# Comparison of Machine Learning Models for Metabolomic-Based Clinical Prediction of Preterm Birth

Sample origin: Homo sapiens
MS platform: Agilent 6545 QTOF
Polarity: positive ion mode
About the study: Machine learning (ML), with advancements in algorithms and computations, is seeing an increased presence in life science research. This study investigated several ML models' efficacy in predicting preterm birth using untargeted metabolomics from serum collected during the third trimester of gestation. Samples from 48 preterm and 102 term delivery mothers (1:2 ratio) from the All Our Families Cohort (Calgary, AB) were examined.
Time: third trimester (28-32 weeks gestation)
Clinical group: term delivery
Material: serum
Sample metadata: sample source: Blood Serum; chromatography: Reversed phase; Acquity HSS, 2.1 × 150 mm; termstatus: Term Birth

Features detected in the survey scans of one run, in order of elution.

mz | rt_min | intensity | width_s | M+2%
943.989 | 7.61 | 3.6e2 | 3 | -
106.004 | 7.61 | 2.9e2 | 3 | -
104.008 | 7.62 | 3.7e2 | 8 | -
339.891 | 7.62 | 2.9e2 | 3 | -
64.016 | 7.62 | 2.9e2 | 4 | -
311.182 | 7.62 | 4.2e2 | 3 | -
110.008 | 7.62 | 3.6e2 | 8 | -
177.006 | 7.65 | 3.9e2 | 6 | -
238.142 | 7.65 | 2.8e2 | 2 | -
226.951 | 7.65 | 2.6e2 | 2 | -
549.355 | 7.65 | 3.1e2 | 7 | -
225.128 | 7.66 | 4.4e2 | 5 | -
243.941 | 7.66 | 3.2e2 | 5 | -
110.008 | 7.66 | 3.8e2 | 3 | -
231.907 | 7.66 | 3.3e2 | 9 | -
286.142 | 7.67 | 4.4e2 | 3 | -
943.989 | 7.67 | 2.7e2 | 3 | -
277.140 | 7.67 | 8.4e2 | 4 | -
305.910 | 7.68 | 3.3e2 | 35 | -
267.156 | 7.68 | 2.9e2 | 3 | -
315.214 | 7.68 | 3.3e2 | 5 | -
130.966 | 7.68 | 2.4e2 | 2 | -
192.942 | 7.69 | 4.7e2 | 8 | -
548.338 | 7.70 | 5.5e2 | 7 | -
181.122 | 7.70 | 3.4e2 | 4 | -
268.187 | 7.71 | 1.1e3 | 9 | -
203.104 | 7.71 | 6.6e2 | 4 | -
100.076 | 7.71 | 3.2e2 | 6 | -
285.257 | 7.72 | 1.1e3 | 3 | -
253.140 | 7.72 | 1.2e3 | 4 | -
231.063 | 7.73 | 7.8e2 | 4 | -
237.146 | 7.73 | 4.0e2 | 9 | -
279.156 | 7.74 | 8.4e2 | 7 | -
229.198 | 7.75 | 3.7e2 | 7 | -
289.200 | 7.75 | 3.7e2 | 2 | -
208.133 | 7.75 | 7.7e2 | 4 | -
271.189 | 7.75 | 4.6e2 | 3 | -
288.920 | 7.75 | 3.1e2 | 3 | -
261.145 | 7.76 | 2.6e2 | 5 | -
451.229 | 7.76 | 1.6e3 | 3 | -
81.520 | 7.76 | 1.5e3 | 118 | -
213.127 | 7.76 | 4.4e2 | 3 | -
321.145 | 7.76 | 3.8e2 | 3 | -
145.034 | 7.76 | 3.4e2 | 3 | -
90.008 | 7.76 | 2.3e2 | 4 | -
180.101 | 7.77 | 7.7e2 | 4 | -
110.008 | 7.77 | 3.6e2 | 36 | -
274.273 | 7.77 | 3.0e2 | 5 | -
87.925 | 7.77 | 3.0e2 | 4 | -
243.941 | 7.78 | 3.2e2 | 4 | -
64.016 | 7.79 | 4.3e2 | 9 | -
158.002 | 7.79 | 4.1e2 | 52 | -
263.161 | 7.80 | 1.4e3 | 8 | -
255.167 | 7.80 | 5.8e2 | 4 | -
226.951 | 7.80 | 3.0e2 | 6 | -
220.934 | 7.80 | 3.0e2 | 3 | -
160.957 | 7.81 | 9.1e2 | 95 | -
316.187 | 7.81 | 4.5e2 | 4 | -
231.907 | 7.81 | 4.0e2 | 15 | -
156.965 | 7.81 | 2.6e2 | 4 | -
207.136 | 7.82 | 2.7e2 | 3 | -
172.169 | 7.82 | 5.5e2 | 5 | -
242.284 | 7.83 | 4.5e2 | 3 | -
405.187 | 7.83 | 6.7e2 | 3 | -
349.197 | 7.84 | 1.4e3 | 4 | -
281.172 | 7.84 | 4.7e2 | 21 | -
180.136 | 7.85 | 1.5e3 | 4 | -
119.067 | 7.86 | 3.6e2 | 2 | -
209.114 | 7.86 | 3.5e2 | 5 | -
90.008 | 7.86 | 2.9e2 | 5 | -
253.177 | 7.86 | 1.2e3 | 4 | -
251.125 | 7.86 | 4.5e2 | 6 | -
483.254 | 7.86 | 3.8e2 | 2 | -
391.207 | 7.86 | 3.3e2 | 2 | -
104.008 | 7.86 | 3.0e2 | 5 | -
293.171 | 7.87 | 2.8e2 | 4 | -
139.581 | 7.87 | 3.5e2 | 2 | -
579.361 | 7.88 | 7.0e2 | 10 | -
265.177 | 7.88 | 3.4e2 | 4 | -
431.260 | 7.89 | 7.8e2 | 7 | -
601.365 | 7.89 | 3.6e2 | 7 | -
356.881 | 7.89 | 3.4e2 | 13 | -
130.966 | 7.89 | 2.7e2 | 2 | -
288.920 | 7.89 | 2.7e2 | 7 | -
214.253 | 7.89 | 3.8e2 | 6 | -
557.339 | 7.90 | 5.7e2 | 9 | -
404.269 | 7.90 | 3.9e2 | 4 | -
359.239 | 7.91 | 4.9e2 | 11 | -
623.388 | 7.91 | 3.8e2 | 7 | -
228.268 | 7.91 | 3.2e2 | 4 | -
447.289 | 7.91 | 1.3e3 | 11 | -
535.336 | 7.91 | 7.4e2 | 12 | -
103.955 | 7.91 | 3.2e2 | 17 | -
362.897 | 7.91 | 2.8e2 | 4 | -
491.312 | 7.92 | 1.0e3 | 11 | -
106.004 | 7.92 | 2.5e2 | 4 | -
403.264 | 7.92 | 1.4e3 | 12 | -
147.031 | 7.92 | 1.0e3 | 111 | -
513.312 | 7.92 | 7.3e2 | 11 | -
207.135 | 7.93 | 4.0e2 | 6 | -
